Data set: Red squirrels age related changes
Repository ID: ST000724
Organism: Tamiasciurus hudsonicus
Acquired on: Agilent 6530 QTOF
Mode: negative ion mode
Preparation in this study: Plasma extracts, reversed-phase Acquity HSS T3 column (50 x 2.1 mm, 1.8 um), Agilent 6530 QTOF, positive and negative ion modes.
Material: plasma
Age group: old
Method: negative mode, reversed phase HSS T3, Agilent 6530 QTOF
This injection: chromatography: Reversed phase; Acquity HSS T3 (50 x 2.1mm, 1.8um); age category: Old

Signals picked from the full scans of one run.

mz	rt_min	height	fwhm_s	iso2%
754.565	28.20	3.2e3	8	-
658.592	28.22	2.3e3	7	37
755.562	28.23	1.8e3	9	-
183.856	28.23	1.6e3	70	-
102.942	28.23	3.3e3	10	-
705.622	28.33	1.2e3	5	-
712.647	28.33	2.9e3	8	-
702.618	28.35	6.3e3	8	47
207.923	28.35	1.7e3	53	-
863.566	28.37	4.1e3	108	-
200.859	28.41	2.4e3	87	-
164.924	28.43	1.9e3	18	-
657.522	28.44	1.3e3	7	42
780.583	28.46	1.4e3	8	-
102.954	28.50	2.3e3	3	-
164.921	28.53	1.9e3	5	-
102.944	28.57	3.3e3	9	-
249.843	28.62	1.2e3	16	-
835.530	28.65	1.4e3	11	-
860.538	28.67	3.9e3	140	-
742.538	28.68	2.0e3	53	-
135.897	28.68	1.7e3	92	-
792.579	28.68	1.6e3	11	-
284.878	28.70	1.5e3	35	-
696.606	28.70	1.5e3	8	-
230.872	28.73	2.1e3	81	-
259.872	28.73	1.4e3	47	-
102.943	28.80	3.3e3	7	-
230.874	28.82	1.4e3	5	-
249.843	28.82	1.3e3	48	-
248.961	28.83	2.3e3	11	-
102.933	28.86	3.4e3	11	-
164.923	28.87	2.1e3	19	-
159.948	28.88	1.5e3	6	-
159.945	28.91	1.4e3	6	-
859.535	28.93	7.6e3	148	-
927.522	29.00	1.5e3	130	-
102.954	29.01	2.8e3	11	-
207.924	29.06	1.4e3	13	-
284.878	29.10	1.5e3	51	-
255.233	29.13	1.3e3	31	-
207.923	29.19	1.6e3	46	-
672.606	29.23	1.3e3	8	-
768.576	29.23	1.6e3	11	-
159.947	29.23	1.5e3	36	-
102.943	29.24	3.3e3	5	-
164.923	29.25	2.1e3	30	-
174.880	29.27	1.5e3	3	-
931.531	29.33	1.4e3	24	-
230.873	29.36	1.6e3	23	-
242.943	29.38	1.2e3	28	-
255.233	29.47	1.3e3	31	-
102.954	29.50	2.6e3	7	-
242.944	29.57	1.3e3	5	-
778.586	29.59	2.1e3	11	-
164.923	29.59	1.9e3	25	-
711.625	29.59	1.4e3	12	-
102.943	29.64	3.0e3	8	-
132.869	29.64	1.7e3	52	-
132.869	29.74	1.6e3	17	-
230.872	29.78	1.6e3	14	-
931.528	29.95	1.3e3	30	-
